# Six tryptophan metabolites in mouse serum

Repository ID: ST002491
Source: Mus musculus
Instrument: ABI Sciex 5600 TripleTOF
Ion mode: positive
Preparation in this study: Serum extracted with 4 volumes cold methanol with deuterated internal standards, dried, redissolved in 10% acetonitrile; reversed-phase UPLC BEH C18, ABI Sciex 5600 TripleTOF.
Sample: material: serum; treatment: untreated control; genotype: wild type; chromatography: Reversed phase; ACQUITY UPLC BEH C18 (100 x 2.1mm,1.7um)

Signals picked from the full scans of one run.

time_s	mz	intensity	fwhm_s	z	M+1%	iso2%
204	357.2254	2.8e2	19	-	-	-
204	423.2597	2.7e2	17	-	-	-
204	115.0746	2.7e2	12	-	-	-
204	214.1131	2.5e2	24	-	-	-
204	261.1447	2.5e2	14	-	-	-
204	655.4234	2.4e2	17	-	-	-
204	347.2435	2.2e2	21	-	-	-
204	114.9703	2.1e2	43	-	-	-
204	155.0029	1.9e2	12	-	-	-
204	427.0949	1.9e2	21	-	-	-
204	204.0550	1.7e2	14	-	-	-
204	177.9492	1.7e2	31	-	-	-
204	73.9446	1.7e2	26	-	-	-
204	193.1453	1.2e2	24	-	-	-
204	161.0953	1.2e2	36	-	-	-
207	326.0571	1.3e2	21	-	-	-
207	111.0084	9.1e1	17	-	-	-
209	189.0429	1.5e3	10	-	-	-
209	173.0656	1.3e3	7	-	-	-
209	169.0181	9.4e2	10	-	-	-
209	199.0286	7.9e2	7	-	-	-
209	299.0700	6.6e2	7	-	-	-
209	155.9864	3.9e2	10	-	-	-
209	301.0712	3.1e2	12	-	-	-
209	116.0722	2.4e2	26	-	-	-
209	209.0113	2.1e2	10	-	-	-
209	454.3040	1.7e2	33	-	-	-
212	381.0790	8.4e2	12	-	-	-
212	376.1227	3.4e2	12	-	-	-
212	55.0062	2.2e2	29	-	-	-
212	56.9645	2.0e2	24	-	-	-
212	334.0423	1.4e2	24	-	-	-
212	164.9208	1.3e2	21	-	-	-
212	82.0133	1.2e2	24	-	-	-
214	55.0096	2.6e2	43	-	-	-
214	495.3174	2.5e2	38	-	-	-
214	649.4106	2.2e2	31	-	-	-
214	633.3786	1.7e2	19	-	-	-
214	561.3586	1.7e2	33	-	-	-
214	259.1149	1.4e2	29	-	-	-
214	423.2934	1.4e2	14	-	-	-
216	371.2047	4.3e2	81	-	-	-
216	231.1596	3.6e2	12	-	-	-
216	163.0758	3.3e2	10	-	-	-
216	432.2654	2.9e2	14	-	-	-
216	686.4768	2.8e2	12	-	-	-
216	293.8534	2.6e2	7	-	-	-
216	338.2207	2.5e2	14	-	-	-
216	392.2880	2.2e2	40	-	-	-
216	575.3389	2.2e2	33	-	-	-
216	315.1460	2.0e2	26	-	-	-
216	345.1868	1.9e2	29	-	-	-
216	379.2333	1.9e2	33	-	-	-
216	229.1048	1.8e2	36	-	-	-
216	344.1765	1.6e2	38	-	-	-
216	99.9686	1.5e2	26	-	-	-
216	327.1416	1.5e2	21	-	-	-
216	130.0488	1.3e2	26	-	-	-
219	255.0590	6.4e2	43	-	-	-
219	200.0344	3.4e2	14	-	-	-
219	194.1173	2.2e2	24	-	-	-
219	313.9044	1.5e2	26	-	-	-
219	60.0443	1.4e2	38	-	-	-
219	234.0967	1.3e2	12	-	-	-
221	225.0725	1.3e3	19	-	-	-
221	336.1302	4.2e2	17	-	-	-
221	149.0582	1.9e2	19	-	-	-
221	187.0720	1.0e2	14	-	-	-
223	408.1428	1.4e3	7	-	-	-
223	274.1673	6.0e2	10	1	25	-
223	126.9676	1.7e2	38	-	-	-
226	377.1736	4.5e2	7	-	-	-
228	431.2614	9.8e2	81	-	-	-
228	185.0786	6.9e2	29	-	-	-
228	533.3294	6.2e2	17	-	-	-
228	418.2528	5.9e2	10	-	-	-
228	371.0983	5.5e2	10	-	-	-
228	299.1469	4.9e2	43	-	-	-
228	213.0722	4.4e2	12	-	-	-
228	415.2314	4.0e2	19	-	-	-
228	591.3715	3.3e2	17	-	-	-
228	553.3578	3.1e2	17	-	-	-
228	182.9841	3.1e2	29	-	-	-
228	396.2641	2.9e2	17	-	-	-
228	542.3942	2.9e2	40	-	-	-
228	226.0774	2.8e2	14	-	-	-
228	297.1022	2.3e2	12	-	-	-
228	294.8641	2.2e2	10	-	-	-
228	509.3311	2.2e2	21	-	-	-
228	98.9612	2.0e2	40	-	-	-
228	130.1591	1.4e2	33	-	-	-
231	563.3760	3.0e2	29	-	-	-
231	517.2983	2.5e2	36	-	-	-
231	167.0690	1.9e2	24	-	-	-
231	445.2416	1.8e2	43	-	-	-
231	195.9120	1.8e2	38	-	-	-
231	437.2780	1.7e2	19	-	-	-
231	561.3225	1.6e2	24	-	-	-
231	358.1960	1.6e2	17	-	-	-
233	254.1365	1.7e3	12	-	-	-
